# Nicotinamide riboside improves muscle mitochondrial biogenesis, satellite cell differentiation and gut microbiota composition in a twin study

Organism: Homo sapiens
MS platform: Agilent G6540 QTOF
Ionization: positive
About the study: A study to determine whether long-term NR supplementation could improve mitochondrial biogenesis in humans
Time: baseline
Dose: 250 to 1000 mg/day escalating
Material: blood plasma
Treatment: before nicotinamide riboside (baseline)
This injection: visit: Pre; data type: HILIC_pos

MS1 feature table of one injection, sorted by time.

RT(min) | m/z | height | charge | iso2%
0.09 | 174.956 | 3.7e2 | - | -
0.10 | 195.187 | 6.1e2 | - | -
0.10 | 235.131 | 5.6e2 | - | -
0.10 | 200.200 | 4.8e2 | - | -
0.10 | 364.141 | 3.9e2 | - | -
0.12 | 440.385 | 6.9e2 | - | -
0.12 | 352.317 | 4.3e2 | - | -
0.12 | 267.174 | 4.2e2 | - | -
0.13 | 454.378 | 6.0e2 | - | -
0.13 | 248.095 | 4.8e2 | - | -
0.13 | 629.506 | 4.7e2 | - | -
0.14 | 629.500 | 6.0e2 | - | -
0.14 | 208.137 | 5.3e2 | - | -
0.14 | 169.131 | 4.7e2 | - | -
0.15 | 344.226 | 5.9e2 | - | -
0.15 | 174.126 | 4.8e2 | - | -
0.15 | 152.103 | 4.7e2 | - | -
0.15 | 125.070 | 4.4e2 | - | -
0.15 | 212.198 | 3.7e2 | - | -
0.16 | 366.320 | 4.0e2 | - | -
0.17 | 277.195 | 6.8e2 | - | -
0.17 | 366.377 | 6.0e2 | - | -
0.17 | 422.345 | 5.9e2 | - | -
0.17 | 123.055 | 5.5e2 | - | -
0.17 | 209.160 | 4.7e2 | - | -
0.17 | 256.177 | 4.0e2 | - | -
0.19 | 79.990 | 6.0e2 | - | -
0.19 | 279.162 | 4.8e2 | - | -
0.20 | 229.201 | 7.4e2 | - | -
0.20 | 167.154 | 4.5e2 | - | -
0.20 | 121.087 | 4.1e2 | - | -
0.21 | 153.101 | 4.8e2 | - | -
0.21 | 150.111 | 3.9e2 | - | -
0.22 | 234.221 | 9.8e2 | - | -
0.22 | 230.176 | 5.2e2 | - | -
0.22 | 547.398 | 4.5e2 | - | -
0.23 | 124.039 | 5.3e2 | - | -
0.23 | 440.377 | 5.3e2 | - | -
0.23 | 356.077 | 4.7e2 | - | -
0.23 | 218.077 | 4.1e2 | - | -
